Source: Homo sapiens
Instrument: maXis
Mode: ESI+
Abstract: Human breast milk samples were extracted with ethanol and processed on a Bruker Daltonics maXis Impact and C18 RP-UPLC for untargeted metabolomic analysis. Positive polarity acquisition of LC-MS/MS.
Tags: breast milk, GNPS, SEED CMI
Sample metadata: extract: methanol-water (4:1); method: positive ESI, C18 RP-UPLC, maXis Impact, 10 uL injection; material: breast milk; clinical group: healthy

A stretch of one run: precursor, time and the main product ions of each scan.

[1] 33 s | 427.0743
mz,intensity
138.0534,97
143.0040,68
144.0055,71
153.0000,87
153.9829,69
158.9946,75
170.9964,78
177.0051,118
179.0296,64
185.0092,83
189.0144,139
191.0352,148
194.9944,64
195.0165,91
201.0116,64
207.0185,90
213.0042,90
219.0153,179
237.0253,109
256.0213,66
261.0282,552
262.0306,115
279.0367,999
280.0391,165
297.0558,64
356.0593,83
362.0978,75
365.0962,129

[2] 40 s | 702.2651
mz,intensity
127.0378,48
145.0503,134
163.0589,426
163.0957,33
164.0609,32
191.0383,41
221.0541,36
228.0177,37
251.0554,63
263.0586,39
272.0624,39
281.0726,98
325.1150,214
326.1234,41
340.9653,32
345.0854,34
353.0232,32
353.0906,144
355.0812,33
359.9827,34
360.1510,32
362.0946,999
365.1102,333
381.0748,31
396.0326,35
435.1430,31
463.6973,37
644.0184,97

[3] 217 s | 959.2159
mz,intensity
86.0963,43
183.1476,172
189.1214,85
197.1241,45
211.1433,337
212.1491,59
252.1313,35
285.1686,33
286.1758,999
287.1793,173
288.1822,37
385.2411,32
399.2166,42
680.3387,46
684.5594,29
763.1099,38
765.3442,34
787.8719,30
823.6837,33
826.1408,29
830.3941,99
852.4878,34
858.3862,63
858.9235,66
859.1522,48
859.3857,42
888.1613,41
888.4141,60

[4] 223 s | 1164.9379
mz,intensity
110.0728,39
138.0543,754
139.0594,92
144.0624,44
168.0639,489
169.0692,67
186.0761,188
204.0864,713
205.0921,48
206.0928,36
227.1739,37
267.1130,40
280.0995,44
366.1400,999
367.1459,194
407.1668,63
415.2638,36
448.2408,38
531.2963,38
569.2172,60
729.3968,47
731.2700,45
732.2675,61
745.9181,48
774.0814,37
862.4772,91
917.5053,55
924.0891,34

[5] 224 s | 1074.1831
mz,intensity
183.1505,126
184.1519,56
185.1736,48
211.0781,50
211.1429,226
244.0856,71
286.1756,999
287.1822,246
293.1816,52
321.1642,47
385.2433,107
494.2121,46
549.2444,50
644.8160,45
645.0197,64
686.3970,45
751.6910,58
826.0641,58
840.3550,55
894.8742,46
902.0578,78
902.4173,56
939.7573,46
978.7748,73
979.1140,58
979.4689,49
979.8221,44
1066.3311,56

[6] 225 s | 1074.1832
mz,intensity
116.0754,58
141.1001,63
161.0894,77
183.1491,324
184.1569,96
211.1467,501
233.0734,95
234.0850,73
274.0891,61
286.1761,999
287.1786,151
372.1486,76
385.2519,63
463.2505,64
629.3336,58
678.6577,92
734.5774,58
815.3809,75
838.7614,69
888.0718,69
896.7273,153
902.7528,65
903.0904,58
920.8774,58
940.1049,68
978.7834,82
979.1298,83
979.4667,67

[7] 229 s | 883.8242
mz,intensity
110.0713,591
169.1330,695
183.1485,560
197.1287,535
199.1791,553
205.1186,722
211.1433,932
227.1752,759
230.1143,590
280.1656,999
282.1808,596
298.1743,585
341.2154,332
365.2074,539
413.7339,396
426.2316,554
448.2263,728
572.3348,609
572.8298,413
589.3205,531
589.8203,332
658.3690,492
666.3550,413
729.4069,620
744.9077,472
745.4084,425
753.4061,527
862.4771,595

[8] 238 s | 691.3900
mz,intensity
101.0709,180
110.0715,420
136.0750,333
169.1328,463
183.1483,666
197.1263,373
199.1804,990
205.1182,517
211.1429,373
227.1740,999
228.1331,190
252.1091,502
266.1235,178
280.1654,579
282.1824,301
298.1757,287
308.1816,191
334.1851,206
365.2017,351
379.1731,269
426.2339,168
448.2303,432
459.2619,318
464.2237,292
501.8037,172
515.8045,217
519.2698,258
615.3622,185

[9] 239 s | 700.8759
mz,intensity
110.0721,335
155.0940,104
177.0827,95
183.1114,116
183.1473,125
197.1247,114
199.1792,999
200.1392,139
205.1172,153
211.1086,113
214.1578,104
221.0999,102
227.1727,261
229.1305,97
249.0965,109
279.0984,108
282.1798,102
408.1924,88
451.2101,106
464.2259,125
511.7696,108
517.6023,92
520.2159,103
542.2693,93
577.3062,84
597.3158,91
644.0067,102
691.3492,101

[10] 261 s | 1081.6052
mz,intensity
169.1324,475
197.1268,622
205.1190,411
211.1467,581
280.1666,807
282.1786,390
298.1761,872
408.2230,411
425.7444,999
426.2432,574
448.2297,661
455.2717,610
464.2230,441
470.2720,405
482.2870,967
482.7895,382
538.8368,748
539.3329,648
572.3292,776
577.3024,461
651.3926,484
652.3989,562
729.4053,761
785.4435,512
862.4819,761
863.4869,735
894.0253,390
933.5134,379

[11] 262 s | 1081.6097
mz,intensity
169.1321,430
197.1266,334
205.1207,366
211.1430,313
280.1664,479
298.1752,423
315.2031,267
390.2286,529
408.2205,298
425.7480,999
426.2369,664
448.2346,406
455.2721,535
456.2712,275
482.2915,685
482.7857,348
519.2690,317
538.8310,322
572.3267,617
572.8297,495
666.3608,292
776.4282,271
784.9471,504
862.4728,459
863.4908,364
864.4964,333
933.5191,246
963.5638,242

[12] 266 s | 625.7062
mz,intensity
267.9390,21
331.9470,29
393.9678,40
394.9681,42
413.9753,43
415.9796,26
455.9918,26
457.9898,20
475.9854,21
476.9964,26
478.0006,39
540.0039,68
541.0110,93
558.0110,36
559.0161,38
622.0284,503
623.0331,999
624.0312,220

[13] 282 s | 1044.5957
mz,intensity
136.0755,198
183.1492,183
185.1304,302
197.1279,191
198.1287,211
205.1182,202
211.1406,203
226.1159,569
233.1263,229
243.1463,191
261.1223,252
282.1772,204
298.1739,178
323.1719,197
325.1881,290
337.1552,172
354.1776,999
355.1837,202
415.2579,181
426.2293,285
453.2451,189
648.4371,286
784.9593,193
862.4748,336
889.5163,286
890.5222,264
905.4860,183
1038.1179,232

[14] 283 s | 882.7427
mz,intensity
110.0720,201
116.0722,99
166.0867,999
169.1325,152
183.1445,316
185.0954,99
197.1258,97
198.1215,156
199.1767,102
211.1458,270
226.1183,393
227.1229,163
227.1587,105
230.0840,148
243.1859,121
247.1100,498
286.1347,118
326.2066,127
339.2301,98
360.1923,100
381.2143,125
436.2594,105
443.2361,125
507.2200,176
658.3535,104
723.4326,116
845.4253,126
846.4232,116

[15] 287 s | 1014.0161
mz,intensity
169.1330,172
183.1489,342
198.1244,318
199.1797,162
205.1166,155
211.1430,264
226.1187,999
227.1208,145
227.1761,190
309.1551,167
323.1718,431
327.1644,255
354.1759,383
355.2325,294
436.2543,426
453.2433,236
473.7690,160
511.2847,318
598.3051,185
604.3370,156
624.3748,319
697.3666,247
729.3992,181
862.4766,193
889.5210,138
946.5396,157
952.5296,208
953.5301,147

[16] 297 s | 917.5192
mz,intensity
138.0532,160
183.1464,359
197.1308,208
198.1228,258
205.1220,201
211.1422,597
212.1382,171
226.1175,999
226.1582,204
227.1234,180
228.1352,138
261.1227,210
282.1811,139
295.1749,180
323.1733,390
326.1844,162
327.1687,223
339.2059,180
354.1806,180
355.1798,206
355.2323,137
408.2311,165
436.2547,293
473.7683,233
565.3183,220
604.3350,160
624.3659,180
663.4309,140

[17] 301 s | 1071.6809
mz,intensity
101.0728,144
168.0651,167
183.1485,417
198.1234,159
211.1444,546
217.1324,133
226.1172,999
243.1435,136
323.1708,281
327.1674,201
339.2053,191
354.1748,147
436.2548,404
440.2520,150
448.2249,163
452.2856,207
453.2461,172
484.7862,142
507.2205,160
511.2843,233
598.3076,141
624.3725,274
640.3793,299
640.8797,190
697.3677,213
862.4848,145
905.4877,132
1060.6190,129

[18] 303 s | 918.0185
mz,intensity
101.0717,116
110.0717,178
169.1333,172
183.1480,549
198.1242,162
211.1431,329
217.1322,104
226.1179,999
226.1514,144
257.1215,106
294.1800,117
323.1716,375
325.1880,106
327.1667,149
339.2032,132
354.1758,291
396.2292,98
436.2541,163
453.2433,108
511.2876,188
552.3140,99
583.8321,131
598.3038,133
624.3702,295
640.3751,238
640.8803,118
697.3701,159
753.4428,132

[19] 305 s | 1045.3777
mz,intensity
126.0565,146
138.0543,199
183.1486,494
197.1259,211
198.1223,167
203.1221,293
204.0842,310
211.1426,399
212.1404,129
226.1182,999
227.1209,186
245.1303,121
268.1633,157
323.1723,216
327.1686,124
339.2060,122
354.1777,261
366.1420,125
436.2525,205
440.2474,128
453.2471,124
470.2480,124
487.2652,138
598.3041,118
624.3685,171
697.3634,163
729.4151,135
863.4779,115

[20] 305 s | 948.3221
mz,intensity
110.0727,321
120.0815,210
169.1328,239
183.1482,999
197.1290,301
198.1239,274
211.1447,639
212.1391,202
217.1340,174
226.1175,832
228.1312,241
243.1465,186
309.1570,194
323.1700,333
324.1826,218
327.1631,252
354.1741,384
388.1599,194
436.2523,336
453.2458,399
507.2217,292
511.2913,173
552.3215,164
624.3712,256
669.6870,167
697.3627,196
707.7145,169
946.5218,180

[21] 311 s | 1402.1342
mz,intensity
183.1478,212
197.1278,255
203.1200,281
211.1429,521
226.1175,999
226.1504,214
227.1186,283
231.1213,167
309.1517,162
323.1708,339
327.1662,232
339.2036,170
408.2612,500
427.2312,205
436.2569,523
437.2628,230
438.3079,307
440.2480,225
470.2665,232
511.2819,415
533.3060,179
598.3007,449
624.3755,386
755.4511,166
834.5065,165
862.4783,160
1059.6036,364
1143.6580,185

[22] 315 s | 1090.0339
mz,intensity
110.0733,128
115.0854,272
169.1299,315
183.1481,513
198.1250,177
211.1427,534
226.1175,999
226.1645,211
227.1225,128
245.1287,142
260.1047,149
268.1271,232
268.1654,140
323.1705,301
327.1641,158
356.1939,125
367.2263,135
388.1744,141
399.2166,193
410.2365,244
436.2594,294
453.2485,163
470.2561,140
473.2344,152
511.2853,180
549.3288,120
598.3027,146
624.3813,199

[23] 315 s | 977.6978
mz,intensity
155.1174,235
169.1331,168
183.1493,606
197.1287,372
198.1235,311
200.1360,173
203.1210,507
211.1450,423
226.1180,999
226.1545,311
227.1233,417
240.0983,188
309.1583,219
310.2101,169
323.1697,230
339.1998,204
354.1765,439
396.2154,182
436.2603,241
438.3013,177
453.2425,240
511.2838,214
533.3041,258
598.3054,197
606.3615,199
624.3717,260
697.3625,286
946.5233,168

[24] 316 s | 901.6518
mz,intensity
86.0976,132
136.0756,189
169.1302,171
183.1491,415
197.1277,194
198.1226,294
203.1212,330
205.1176,152
207.1147,129
211.1423,593
217.1323,113
226.1188,999
227.1233,184
242.1538,120
245.1255,159
252.1130,148
323.1702,387
327.1663,127
339.2007,190
354.1764,189
410.2409,111
436.2585,134
453.2468,192
507.2290,118
598.2969,195
604.3323,112
624.3812,137
697.3604,147

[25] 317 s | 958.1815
mz,intensity
84.0450,118
136.0775,117
169.1330,286
181.0963,172
183.1503,325
198.1238,302
211.1446,324
217.1300,140
226.1187,999
226.1610,120
227.0992,123
227.1204,184
227.1752,235
245.1273,243
268.1699,223
282.1860,148
323.1749,151
340.1631,122
354.1857,153
396.2263,116
410.2426,117
436.2556,164
453.2487,177
465.2223,107
473.2341,113
578.2987,125
624.3576,116
862.4620,130

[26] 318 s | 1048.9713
mz,intensity
169.1320,161
183.1468,344
197.1261,161
198.1240,178
211.1434,479
226.1187,999
257.1242,164
282.1787,221
323.1674,242
324.2299,148
325.1862,144
327.1654,136
339.2020,145
340.1599,194
354.1782,210
367.2349,119
410.2373,151
436.2554,404
453.2439,205
470.2515,136
480.3180,136
511.2840,240
598.2997,142
624.3718,236
697.3664,140
862.4794,157
911.4965,138
946.5336,130

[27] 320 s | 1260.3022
mz,intensity
183.1490,355
197.1273,233
198.1222,176
203.1195,160
211.1408,301
226.1174,999
227.1189,368
233.1264,153
268.1656,254
305.1628,169
323.1671,344
325.1852,170
327.1710,199
354.1793,228
363.1643,150
367.2339,210
410.2318,189
422.2441,187
436.2551,620
453.2482,338
480.3178,159
511.2835,247
566.3203,192
572.3303,211
598.2999,205
911.4961,376
1059.6299,208
1060.6222,156

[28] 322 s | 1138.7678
mz,intensity
169.0967,168
169.1347,362
183.1473,815
197.1299,192
198.1225,151
199.1778,151
211.1453,421
217.1310,150
226.1185,999
282.1761,190
327.1708,188
340.1812,147
354.1825,227
367.2286,204
388.1627,186
410.2469,149
425.2472,162
436.2563,344
437.2506,158
440.2489,180
453.2491,190
470.2394,201
507.2911,157
511.2761,195
578.3175,231
624.3687,166
636.3146,155
862.4897,230

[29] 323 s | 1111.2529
mz,intensity
115.0866,140
169.0984,234
169.1304,122
183.1497,267
211.1458,223
226.1182,999
227.1236,149
245.1228,121
260.1038,129
268.1650,188
323.1733,163
327.1703,129
340.1638,121
367.2311,128
388.1685,115
410.2429,126
422.2356,171
436.2613,215
437.2143,107
437.2574,154
470.2345,156
473.2333,112
624.3678,206
677.3854,123
776.4595,129
862.4783,102
889.5269,111
911.4989,106

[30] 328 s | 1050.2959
mz,intensity
101.0700,184
136.0762,200
155.1176,265
169.1323,208
183.1471,259
197.1262,169
198.1212,241
205.1191,157
211.1431,429
226.1199,999
240.1007,173
309.1543,239
323.1717,289
327.1775,161
339.1997,190
354.1731,262
408.2610,150
425.2467,153
436.2549,425
438.3052,155
453.2431,206
511.2897,173
572.3261,154
624.3707,280
625.3667,174
697.3755,198
776.4630,162
905.4941,172

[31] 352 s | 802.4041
mz,intensity
109.1017,21
122.0635,22
151.0103,21
152.0694,24
220.0375,347
221.0378,42
250.0479,43
268.0591,51
337.2727,999
337.7929,20
338.2763,153
339.2842,39
374.9980,22
430.1001,26
437.1955,23
448.1299,31
466.1295,40
471.1801,23
556.3083,64
557.2926,30
559.9617,25
604.3284,25

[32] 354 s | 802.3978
mz,intensity
122.0594,59
131.0000,74
133.1015,75
178.0518,70
184.0784,176
220.0363,366
227.1279,59
247.0806,60
250.0483,104
285.0483,64
296.1682,80
302.0020,59
327.2518,63
337.2753,999
338.2776,262
370.1051,71
377.9930,57
469.0424,92
474.5330,58
493.4752,65
556.3040,314
557.4033,58
577.0914,61
635.0049,62
664.3586,66
727.2400,69
766.3770,100
770.4039,69

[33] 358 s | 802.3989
mz,intensity
122.0594,66
140.0710,71
152.0718,149
170.0816,36
184.0745,28
188.0895,116
220.0360,135
250.0484,38
294.0721,62
337.2734,999
338.2763,259
350.1403,34
478.2964,69
538.2977,162
539.3032,47
556.3030,846
557.3022,151
558.3116,44
568.3033,33
586.3149,141
587.3153,90
604.3218,85
605.3286,34
766.3752,67
767.3708,27
784.3906,46
785.3961,25
802.3915,46

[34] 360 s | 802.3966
mz,intensity
140.0727,53
145.0489,34
152.0686,98
184.0765,34
184.1395,31
220.0365,109
250.0485,49
294.0790,51
337.2729,999
338.2711,135
339.2751,30
350.1393,43
359.1357,29
400.9648,34
429.1673,29
538.2967,181
539.2975,72
555.1881,28
556.3036,716
557.3030,179
558.3109,70
570.3138,34
586.3115,87
604.3249,51
680.8847,28
766.3696,88
784.3929,58
802.3945,65

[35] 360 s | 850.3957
mz,intensity
122.0585,145
140.0701,175
152.0700,181
158.1012,64
163.1500,63
211.1420,72
213.1519,69
217.1277,110
226.1489,66
250.2693,64
250.9435,72
294.0657,109
324.0832,71
338.0320,70
350.1449,68
385.2729,999
386.2776,117
387.2691,65
586.2905,262
604.3029,898
605.3039,588
634.3194,178
635.3036,59
652.3204,100
653.3147,76
756.9365,66
814.3710,95
850.4031,70

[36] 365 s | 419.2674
mz,intensity
211.1006,140
229.1107,185
247.1214,610
248.1268,54
265.1320,999
266.1350,115
267.1355,21
283.1419,124
401.2531,21
419.2674,34

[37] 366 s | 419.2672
mz,intensity
211.1008,125
212.1015,22
229.1106,198
230.1138,25
247.1210,691
248.1250,55
265.1319,999
266.1349,100
283.1433,113
401.2606,29
419.2684,22

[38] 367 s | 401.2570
mz,intensity
211.0990,133
229.1102,210
247.1223,635
248.1266,60
249.1529,60
265.1313,999
266.1354,130
267.1435,22
283.1415,162
284.1489,20

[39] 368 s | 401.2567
mz,intensity
211.0992,142
229.1091,310
247.0860,23
247.1213,695
248.1257,72
249.1564,50
265.1314,999
266.1337,150
283.1458,169
284.1484,30
309.1761,29
327.1814,22
385.2739,24

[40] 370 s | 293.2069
mz,intensity
123.0800,56
147.0316,64
149.1043,57
151.9692,51
174.1005,64
181.0335,52
187.0690,58
205.0889,64
206.9795,63
211.1005,244
214.9828,60
215.0286,54
229.1133,278
239.0318,60
241.0272,62
247.1221,449
248.1348,65
249.2231,65
265.1298,999
265.9954,62
266.1429,67
291.1768,102

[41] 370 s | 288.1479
mz,intensity
98.9888,54
121.0704,40
127.0387,35
140.0183,34
142.9796,37
150.0135,32
167.1357,33
175.0718,31
179.0502,93
189.0022,37
192.0358,31
193.0064,32
203.0700,39
206.1953,62
207.2107,32
211.0996,182
229.1100,151
235.1014,38
241.0555,43
247.1198,872
248.1276,63
251.1506,36
263.0877,55
265.1320,999
266.1298,159
267.1414,33
277.0373,40
283.1498,97

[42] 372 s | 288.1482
mz,intensity
91.0523,45
110.0366,29
111.0911,50
117.0687,29
135.0106,36
151.0190,35
157.0187,28
167.1429,29
179.0551,49
198.1385,33
204.1236,39
206.1850,34
210.8359,28
211.0962,127
212.0267,31
214.9327,41
214.9580,36
227.0795,28
229.1081,173
230.1146,34
245.0690,33
246.1107,34
247.1211,619
248.1282,96
265.1317,999
266.1324,59
267.1358,35
283.1434,138

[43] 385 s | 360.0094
mz,intensity
105.0336,45
112.9947,61
130.9997,56
135.1245,56
149.0133,77
176.9153,41
181.0496,51
209.0649,46
209.1860,42
217.0675,65
239.1273,158
247.2393,40
247.9411,44
255.1611,46
257.1489,56
258.1516,79
261.1327,41
265.1114,45
275.1523,999
277.1640,54
280.9908,51
283.2082,43
293.1638,432
294.1633,92
297.1392,44
331.1845,57
331.2758,66
348.8065,51

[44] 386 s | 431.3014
mz,intensity
109.0984,66
112.0282,142
131.0010,476
149.0116,391
167.0226,508
183.1740,124
185.0338,62
203.1110,493
209.0327,51
212.1183,58
223.0478,999
224.0499,85
239.1325,212
257.1408,335
257.2092,165
275.1519,957
276.1584,123
279.1414,55
293.1621,456
294.1621,66
294.1918,419
294.6954,143
311.1753,51
331.1774,738
332.1813,197
333.1855,43
349.1886,798
350.1922,125

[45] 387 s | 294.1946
mz,intensity
95.0872,106
98.9766,33
112.0259,36
112.9920,53
116.9926,27
123.1194,28
131.0001,237
131.0858,33
135.0000,37
149.0115,230
153.0070,47
167.0219,339
171.0361,27
183.1730,28
185.0345,47
201.1863,48
223.0488,185
228.9834,28
239.1306,224
240.1434,29
257.1427,229
257.2133,48
258.1419,78
259.1429,44
275.1526,999
276.1573,120
276.1894,39
277.1560,34

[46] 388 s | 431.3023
mz,intensity
109.0998,67
112.0272,217
131.0000,307
149.0124,313
167.0217,548
183.1716,144
185.0368,74
201.1813,61
203.1086,202
223.0492,875
239.1336,199
240.1369,49
257.1426,221
257.2103,80
275.1526,999
276.1552,114
279.1428,53
293.1611,359
294.1945,439
294.6968,110
311.1736,58
313.1705,65
331.1773,794
332.1849,114
345.1998,52
349.1883,795
350.1918,66
367.1937,52

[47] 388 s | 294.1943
mz,intensity
95.0852,35
98.9728,78
107.0877,35
109.1008,33
112.9893,40
119.0056,33
131.0005,166
132.9940,36
136.9317,35
137.0127,44
149.0108,160
149.1087,37
167.0222,320
183.1724,45
185.0310,90
191.1046,38
214.9444,80
223.0458,55
239.1354,129
240.1359,67
255.1223,67
257.1418,267
257.2121,94
258.1449,41
273.1380,52
275.1533,999
276.1572,66
277.1601,48

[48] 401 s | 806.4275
mz,intensity
122.0611,72
134.0623,55
140.0715,98
152.0711,190
170.1004,37
184.0719,44
188.0917,114
206.0994,50
220.0348,136
294.0747,62
295.0761,34
341.3052,977
342.3083,212
350.1458,52
482.3315,74
542.3254,256
543.3233,108
560.3326,999
561.3364,369
562.3461,36
572.3334,28
590.3423,165
591.3560,60
608.3594,142
609.3716,34
770.4097,77
771.4278,55
788.4050,33

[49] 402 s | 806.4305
mz,intensity
95.0498,31
122.0601,110
134.0611,58
140.0737,67
152.0698,209
184.0751,44
220.0341,77
250.0459,47
276.0592,74
281.1435,33
294.0710,112
341.3033,950
342.3098,334
482.3175,110
542.3219,209
543.3271,100
544.3286,37
560.3340,999
561.3393,236
561.3955,39
562.3334,36
572.3419,100
590.3539,103
608.3550,67
609.3650,51
770.4130,56
788.4138,55
806.4293,78

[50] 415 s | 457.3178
mz,intensity
239.1319,140
240.1314,21
257.1428,282
258.1440,42
275.1523,999
276.1558,147
277.1563,22
277.1836,78
293.1623,430
294.1679,53
311.1707,48

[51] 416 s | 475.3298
mz,intensity
239.1314,147
240.1344,22
257.1405,182
258.1436,28
275.1524,999
276.1566,128
277.1560,20
293.1622,419
294.1643,52
311.1734,55
457.3157,24
